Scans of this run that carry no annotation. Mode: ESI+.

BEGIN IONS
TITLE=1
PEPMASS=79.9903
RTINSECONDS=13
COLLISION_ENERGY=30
51.0041 28
53.0393 100
70.9860 29
END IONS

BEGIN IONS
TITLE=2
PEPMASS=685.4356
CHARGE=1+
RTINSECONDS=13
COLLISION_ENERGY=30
670.4127 1
685.4362 100
END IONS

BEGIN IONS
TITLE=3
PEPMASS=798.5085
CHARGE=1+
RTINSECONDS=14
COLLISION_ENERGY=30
136.0620 100
END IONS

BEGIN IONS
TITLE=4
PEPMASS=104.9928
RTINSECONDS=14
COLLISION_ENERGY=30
59.0692 77
60.0815 72
61.0848 100
75.8947 41
END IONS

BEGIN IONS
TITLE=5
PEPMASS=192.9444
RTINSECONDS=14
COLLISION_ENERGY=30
107.9673 100
END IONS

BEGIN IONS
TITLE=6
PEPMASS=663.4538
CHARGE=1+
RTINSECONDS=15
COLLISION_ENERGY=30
57.0706 2
383.1407 8
439.2036 43
495.2662 100
551.3289 13
END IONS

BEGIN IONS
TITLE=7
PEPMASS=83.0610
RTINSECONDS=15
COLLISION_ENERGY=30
55.0550 1
56.0502 5
83.0611 100
END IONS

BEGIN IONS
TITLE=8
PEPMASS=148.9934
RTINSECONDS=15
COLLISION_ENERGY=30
107.8904 25
107.9671 38
115.9943 38
121.0286 100
121.0399 41
122.0711 33
END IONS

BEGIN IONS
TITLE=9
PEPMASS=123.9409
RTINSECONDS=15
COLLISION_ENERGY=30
83.0610 100
107.0608 23
END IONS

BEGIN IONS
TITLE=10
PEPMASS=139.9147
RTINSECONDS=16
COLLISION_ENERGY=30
70.0407 74
70.0658 49
74.0971 100
81.0454 39
95.0609 35
98.0967 38
98.9758 70
113.0462 79
123.0298 36
123.0556 50
END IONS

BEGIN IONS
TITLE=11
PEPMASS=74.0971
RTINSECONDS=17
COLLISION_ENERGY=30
56.0503 7
57.0343 4
57.0455 6
58.0659 6
59.0737 6
70.0658 1
74.0972 100
END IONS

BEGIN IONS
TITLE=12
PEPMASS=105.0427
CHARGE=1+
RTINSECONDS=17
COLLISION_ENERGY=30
59.0692 100
60.0816 72
61.0849 93
64.0863 69
END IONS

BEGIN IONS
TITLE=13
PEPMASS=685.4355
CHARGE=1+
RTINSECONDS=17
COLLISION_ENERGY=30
670.4125 1
685.4365 100
END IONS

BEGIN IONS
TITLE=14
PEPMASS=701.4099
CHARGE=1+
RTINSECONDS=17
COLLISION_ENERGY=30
67.9764 19
135.9237 18
198.9187 19
317.1978 20
389.9022 21
535.1271 18
586.4302 19
588.6285 18
638.6411 19
701.4172 100
END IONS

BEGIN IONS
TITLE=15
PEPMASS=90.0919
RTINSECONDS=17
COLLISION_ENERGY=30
70.0658 9
72.0815 100
90.0919 46
END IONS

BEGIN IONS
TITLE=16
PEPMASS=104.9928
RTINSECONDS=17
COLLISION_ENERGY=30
59.0692 48
61.0848 100
67.0904 40
END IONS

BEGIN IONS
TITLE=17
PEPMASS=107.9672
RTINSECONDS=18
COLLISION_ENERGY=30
65.0392 27
80.0500 78
81.0453 100
93.0578 82
107.9672 76
END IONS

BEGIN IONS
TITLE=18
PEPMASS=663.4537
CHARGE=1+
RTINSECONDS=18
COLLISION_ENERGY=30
57.0707 3
383.1408 8
439.2037 43
495.2664 100
551.3289 14
END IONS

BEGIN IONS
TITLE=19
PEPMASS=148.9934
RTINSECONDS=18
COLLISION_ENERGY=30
59.9505 40
67.0155 39
89.0627 41
94.8778 34
107.0612 49
107.9671 83
121.0288 100
133.8596 40
END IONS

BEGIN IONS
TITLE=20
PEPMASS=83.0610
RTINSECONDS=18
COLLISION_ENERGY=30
55.0549 1
56.0502 6
83.0611 100
END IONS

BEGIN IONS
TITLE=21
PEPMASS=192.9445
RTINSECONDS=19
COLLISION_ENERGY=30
107.9672 100
END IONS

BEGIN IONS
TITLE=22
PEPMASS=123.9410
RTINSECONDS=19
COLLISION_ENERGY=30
83.0610 100
107.0608 22
END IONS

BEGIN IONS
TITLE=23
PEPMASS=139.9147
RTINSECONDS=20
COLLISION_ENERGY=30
70.0407 50
74.0970 83
98.0716 34
98.9758 61
112.0505 34
112.0626 32
113.0459 100
116.9864 29
END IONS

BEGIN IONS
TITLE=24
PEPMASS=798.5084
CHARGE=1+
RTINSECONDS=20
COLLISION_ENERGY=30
136.0620 100
END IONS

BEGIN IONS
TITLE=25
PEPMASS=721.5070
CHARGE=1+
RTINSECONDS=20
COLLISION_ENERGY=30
59.0612 100
END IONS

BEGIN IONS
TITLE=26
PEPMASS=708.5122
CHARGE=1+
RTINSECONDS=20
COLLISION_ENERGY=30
439.2032 17
495.2661 100
551.3287 46
607.3910 9
END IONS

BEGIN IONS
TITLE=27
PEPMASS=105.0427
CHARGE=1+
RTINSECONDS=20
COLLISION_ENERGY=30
60.0815 79
61.0848 100
70.9495 64
85.9698 60
105.0449 54
END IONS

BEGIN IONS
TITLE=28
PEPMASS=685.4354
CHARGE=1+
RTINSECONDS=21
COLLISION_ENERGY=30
670.4085 1
685.4356 100
END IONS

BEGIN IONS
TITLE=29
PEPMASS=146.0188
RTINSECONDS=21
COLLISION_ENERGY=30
57.0342 68
58.0658 96
72.0814 100
85.8808 43
87.0446 91
101.0238 52
101.0601 56
102.0916 53
121.9664 71
122.9698 66
END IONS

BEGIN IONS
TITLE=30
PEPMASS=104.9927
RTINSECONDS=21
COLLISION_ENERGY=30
57.9379 58
60.0816 91
61.0849 100
85.8811 82
END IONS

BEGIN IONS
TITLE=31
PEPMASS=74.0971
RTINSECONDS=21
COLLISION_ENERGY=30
56.0502 7
57.0342 3
57.0455 5
58.0659 6
59.0737 6
74.0971 100
END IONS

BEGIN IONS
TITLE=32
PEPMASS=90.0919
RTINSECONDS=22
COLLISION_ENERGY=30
70.0658 9
72.0815 100
90.0919 45
END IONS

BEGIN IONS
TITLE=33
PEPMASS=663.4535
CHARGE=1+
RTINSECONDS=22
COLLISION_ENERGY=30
57.0706 3
383.1406 8
439.2034 42
495.2661 100
551.3287 14
END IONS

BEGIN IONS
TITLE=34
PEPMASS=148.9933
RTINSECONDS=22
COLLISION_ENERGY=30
58.9030 26
65.0390 29
80.1137 26
96.9755 28
107.9669 37
121.0286 100
143.9167 27
END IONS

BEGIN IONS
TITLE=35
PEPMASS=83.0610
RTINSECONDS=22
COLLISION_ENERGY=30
56.0502 5
83.0611 100
END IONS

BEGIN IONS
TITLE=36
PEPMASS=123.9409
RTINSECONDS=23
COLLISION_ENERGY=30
83.0610 100
107.0609 28
END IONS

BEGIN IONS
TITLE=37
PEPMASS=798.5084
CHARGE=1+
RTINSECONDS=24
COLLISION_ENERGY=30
136.0620 100
END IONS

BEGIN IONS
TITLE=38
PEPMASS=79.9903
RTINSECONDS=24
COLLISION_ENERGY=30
53.0394 100
END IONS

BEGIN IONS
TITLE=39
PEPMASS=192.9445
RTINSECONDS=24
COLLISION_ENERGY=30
107.9672 100
END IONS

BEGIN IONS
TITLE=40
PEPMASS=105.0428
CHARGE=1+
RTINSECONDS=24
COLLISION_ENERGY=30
59.0693 73
60.0816 97
61.0849 100
65.9781 44
71.0188 42
END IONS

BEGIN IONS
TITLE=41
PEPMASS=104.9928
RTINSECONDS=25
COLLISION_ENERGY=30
51.0397 36
59.0692 63
60.0815 71
61.0848 100
END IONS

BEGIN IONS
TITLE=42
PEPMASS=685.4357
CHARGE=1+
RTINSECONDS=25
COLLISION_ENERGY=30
670.4139 1
685.4361 100
END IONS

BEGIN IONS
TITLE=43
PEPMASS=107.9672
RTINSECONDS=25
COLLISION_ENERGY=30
61.0335 23
80.0501 50
81.0454 100
93.0579 81
107.9673 49
END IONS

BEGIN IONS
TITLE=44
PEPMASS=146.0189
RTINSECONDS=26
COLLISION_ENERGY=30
57.0342 59
58.0659 92
87.0446 100
95.0132 47
101.0601 62
102.0918 62
107.1053 50
121.9663 79
122.9696 95
127.0533 47
END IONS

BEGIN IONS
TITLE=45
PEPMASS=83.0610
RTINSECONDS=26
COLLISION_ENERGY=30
55.0550 1
56.0503 5
83.0611 100
END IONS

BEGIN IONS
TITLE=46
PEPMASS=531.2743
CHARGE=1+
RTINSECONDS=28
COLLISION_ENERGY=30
119.0860 100
133.0650 14
END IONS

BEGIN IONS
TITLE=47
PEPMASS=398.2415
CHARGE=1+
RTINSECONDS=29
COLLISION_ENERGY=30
398.2416 100
END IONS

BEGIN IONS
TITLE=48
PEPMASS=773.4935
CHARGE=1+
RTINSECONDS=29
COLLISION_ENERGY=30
398.2417 100
END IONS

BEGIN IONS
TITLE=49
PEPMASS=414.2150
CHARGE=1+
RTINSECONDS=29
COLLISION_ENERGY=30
414.2153 100
END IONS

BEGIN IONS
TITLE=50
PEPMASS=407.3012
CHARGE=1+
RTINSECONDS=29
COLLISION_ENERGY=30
376.2596 100
390.2751 3
END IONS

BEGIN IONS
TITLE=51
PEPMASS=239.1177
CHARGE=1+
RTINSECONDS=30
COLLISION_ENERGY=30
120.0811 12
239.1181 100
END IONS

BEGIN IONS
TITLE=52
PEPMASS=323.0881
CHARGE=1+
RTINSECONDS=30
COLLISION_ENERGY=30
112.0761 2
156.1022 100
194.0095 23
END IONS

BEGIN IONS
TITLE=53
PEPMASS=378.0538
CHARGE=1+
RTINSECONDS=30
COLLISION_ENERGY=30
57.0706 26
210.1323 14
293.2054 14
294.1892 31
294.2082 30
295.1921 69
302.1865 13
303.1898 48
304.1927 100
360.2553 34
END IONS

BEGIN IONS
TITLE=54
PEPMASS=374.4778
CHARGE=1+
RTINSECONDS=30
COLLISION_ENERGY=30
57.0707 38
112.0762 32
238.0977 44
290.1863 33
312.3257 100
END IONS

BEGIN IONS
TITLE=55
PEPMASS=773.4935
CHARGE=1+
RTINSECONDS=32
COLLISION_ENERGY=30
398.2417 100
END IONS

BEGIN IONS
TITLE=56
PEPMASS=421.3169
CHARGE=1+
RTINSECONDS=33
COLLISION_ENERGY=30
376.2596 100
END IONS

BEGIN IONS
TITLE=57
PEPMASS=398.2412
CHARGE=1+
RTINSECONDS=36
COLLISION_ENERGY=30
119.0860 1
398.2421 100
END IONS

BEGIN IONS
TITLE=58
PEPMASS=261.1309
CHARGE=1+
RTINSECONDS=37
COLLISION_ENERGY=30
261.1312 100
END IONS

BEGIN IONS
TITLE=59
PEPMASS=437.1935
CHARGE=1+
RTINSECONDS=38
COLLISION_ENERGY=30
303.1202 2
437.1937 100
END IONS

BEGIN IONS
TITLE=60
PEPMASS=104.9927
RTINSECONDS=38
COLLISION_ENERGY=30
67.9605 28
79.0549 94
85.8818 41
88.9903 31
95.0498 46
103.0548 100
END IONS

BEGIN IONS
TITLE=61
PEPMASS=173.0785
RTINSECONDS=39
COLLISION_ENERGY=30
145.1013 1
173.0786 100
END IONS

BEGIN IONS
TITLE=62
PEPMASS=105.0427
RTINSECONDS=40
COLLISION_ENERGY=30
62.0579 20
79.0549 55
88.1210 21
103.0547 39
105.0452 100
END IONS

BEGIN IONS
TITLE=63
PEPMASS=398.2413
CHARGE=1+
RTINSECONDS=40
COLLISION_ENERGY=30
398.2419 100
END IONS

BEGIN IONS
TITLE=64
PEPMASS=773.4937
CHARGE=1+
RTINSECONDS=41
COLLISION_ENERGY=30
398.2418 100
END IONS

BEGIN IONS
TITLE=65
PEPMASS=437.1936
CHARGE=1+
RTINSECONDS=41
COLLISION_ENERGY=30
303.1203 2
437.1938 100
END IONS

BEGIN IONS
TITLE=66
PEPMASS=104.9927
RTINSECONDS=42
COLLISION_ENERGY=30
65.0153 43
79.0548 100
103.0546 92
END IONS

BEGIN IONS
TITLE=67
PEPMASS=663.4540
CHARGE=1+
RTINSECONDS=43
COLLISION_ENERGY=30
57.0706 2
383.1407 9
439.2035 44
495.2661 100
551.3287 13
END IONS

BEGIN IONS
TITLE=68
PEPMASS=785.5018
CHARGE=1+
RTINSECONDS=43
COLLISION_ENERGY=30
123.0556 100
439.2033 21
495.2662 100
551.3288 37
607.3912 6
END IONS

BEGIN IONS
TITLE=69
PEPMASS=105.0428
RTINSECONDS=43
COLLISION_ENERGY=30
59.0692 15
61.9949 15
78.9934 14
79.0548 34
85.8817 14
103.0548 27
105.0452 100
END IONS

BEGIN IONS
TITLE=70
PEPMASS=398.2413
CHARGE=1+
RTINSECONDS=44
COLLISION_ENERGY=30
398.2417 100
END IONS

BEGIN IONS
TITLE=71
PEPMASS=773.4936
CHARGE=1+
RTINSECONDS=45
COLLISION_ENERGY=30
398.2418 100
END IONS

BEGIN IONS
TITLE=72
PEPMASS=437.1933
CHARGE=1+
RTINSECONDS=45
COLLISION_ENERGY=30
303.1203 3
437.1937 100
END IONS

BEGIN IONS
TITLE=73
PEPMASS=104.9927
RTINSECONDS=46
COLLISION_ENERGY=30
56.0706 52
79.0551 84
103.0549 100
END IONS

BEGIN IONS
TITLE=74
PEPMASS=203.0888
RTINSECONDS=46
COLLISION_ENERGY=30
115.9546 1
203.0893 100
END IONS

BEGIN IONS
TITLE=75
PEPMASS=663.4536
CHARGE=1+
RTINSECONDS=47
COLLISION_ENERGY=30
57.0706 3
383.1407 9
439.2033 45
495.2660 100
551.3286 13
END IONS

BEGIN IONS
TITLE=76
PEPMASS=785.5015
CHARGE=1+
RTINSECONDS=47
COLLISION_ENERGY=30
123.0556 97
383.1404 2
439.2033 21
495.2661 100
551.3287 37
607.3913 6
END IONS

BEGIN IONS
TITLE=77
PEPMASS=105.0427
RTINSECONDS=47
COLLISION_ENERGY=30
54.0417 13
59.9897 15
79.0548 29
103.0547 24
105.0451 100
END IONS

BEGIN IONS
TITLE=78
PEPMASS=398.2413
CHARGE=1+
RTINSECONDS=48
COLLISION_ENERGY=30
398.2417 100
END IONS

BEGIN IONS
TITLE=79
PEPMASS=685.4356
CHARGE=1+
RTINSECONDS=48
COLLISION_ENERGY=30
670.4129 1
685.4360 100
END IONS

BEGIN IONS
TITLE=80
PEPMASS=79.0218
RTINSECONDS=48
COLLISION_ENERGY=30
61.0114 25
62.0192 7
62.9907 3
63.9985 61
79.0219 100
END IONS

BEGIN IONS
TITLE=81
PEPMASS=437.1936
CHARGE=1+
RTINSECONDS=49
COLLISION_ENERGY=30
303.1203 2
437.1936 100
END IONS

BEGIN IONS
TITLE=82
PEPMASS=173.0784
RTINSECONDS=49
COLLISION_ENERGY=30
57.0706 1
102.0553 1
130.1594 1
145.1011 1
173.0786 100
END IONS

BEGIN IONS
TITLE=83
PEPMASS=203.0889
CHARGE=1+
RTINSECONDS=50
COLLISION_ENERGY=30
115.9546 1
161.0791 1
203.0892 100
END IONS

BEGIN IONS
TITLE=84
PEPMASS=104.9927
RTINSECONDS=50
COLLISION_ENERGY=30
57.9903 57
59.0691 78
65.8886 69
79.0549 100
103.0547 80
END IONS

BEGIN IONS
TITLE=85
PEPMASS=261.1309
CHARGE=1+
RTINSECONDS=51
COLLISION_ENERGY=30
261.1311 100
END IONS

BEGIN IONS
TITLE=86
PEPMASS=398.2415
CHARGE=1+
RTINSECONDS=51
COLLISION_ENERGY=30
398.2419 100
END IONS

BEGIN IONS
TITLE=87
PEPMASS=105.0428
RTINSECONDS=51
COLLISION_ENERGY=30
60.0814 15
73.0375 11
79.0547 14
81.9103 11
103.0548 19
105.0452 100
END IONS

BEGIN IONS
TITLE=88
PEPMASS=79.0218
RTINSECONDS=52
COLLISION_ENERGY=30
61.0115 24
62.0193 6
62.9907 3
63.9986 61
79.0220 100
END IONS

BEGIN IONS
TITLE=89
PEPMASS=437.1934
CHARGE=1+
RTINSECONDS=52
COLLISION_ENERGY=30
303.1204 3
437.1937 100
END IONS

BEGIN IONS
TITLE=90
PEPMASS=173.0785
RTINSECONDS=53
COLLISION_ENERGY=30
130.1590 1
131.0858 1
145.1013 1
173.0786 100
END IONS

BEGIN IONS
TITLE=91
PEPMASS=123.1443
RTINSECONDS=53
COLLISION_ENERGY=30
78.0345 16
80.0501 100
96.0449 17
106.0292 12
123.1424 3
END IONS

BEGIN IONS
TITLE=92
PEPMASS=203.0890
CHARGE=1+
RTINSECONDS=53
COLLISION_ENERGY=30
202.8976 1
203.0892 100
END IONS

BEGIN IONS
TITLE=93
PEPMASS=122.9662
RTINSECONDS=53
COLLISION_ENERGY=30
78.0345 16
80.0502 100
96.0450 18
106.0293 11
122.9659 5
END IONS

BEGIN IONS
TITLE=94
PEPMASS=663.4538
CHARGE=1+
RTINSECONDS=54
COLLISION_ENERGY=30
57.0706 3
383.1408 9
439.2036 46
495.2663 100
551.3289 13
END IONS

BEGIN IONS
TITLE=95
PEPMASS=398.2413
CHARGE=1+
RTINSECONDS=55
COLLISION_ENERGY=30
398.2417 100
END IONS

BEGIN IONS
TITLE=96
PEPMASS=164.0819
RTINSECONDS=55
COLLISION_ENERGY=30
123.0557 100
END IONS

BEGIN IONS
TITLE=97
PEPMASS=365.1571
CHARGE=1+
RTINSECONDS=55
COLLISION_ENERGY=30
231.0841 2
365.1574 100
END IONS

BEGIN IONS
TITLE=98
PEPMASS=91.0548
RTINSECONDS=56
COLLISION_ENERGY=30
65.0393 18
91.0549 100
END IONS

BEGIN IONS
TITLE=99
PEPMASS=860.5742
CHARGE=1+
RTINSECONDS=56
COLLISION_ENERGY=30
91.0548 60
106.0656 5
181.1013 12
198.1279 100
END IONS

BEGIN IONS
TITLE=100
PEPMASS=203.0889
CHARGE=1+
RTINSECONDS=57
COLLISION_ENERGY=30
115.9546 1
203.0892 100
END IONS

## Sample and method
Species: Mus musculus
Acquired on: Thermo Q Exactive HF-X Orbitrap
Sample: extract: acetonitrile/methanol/water 4/4/2; genotype: wild type; material: Liver; method: HILIC positive mode; treatment: fed (control); chromatography: HILIC; Merck ZIC-HILIC (2.1x100 mm, 3.5 μm)
Title: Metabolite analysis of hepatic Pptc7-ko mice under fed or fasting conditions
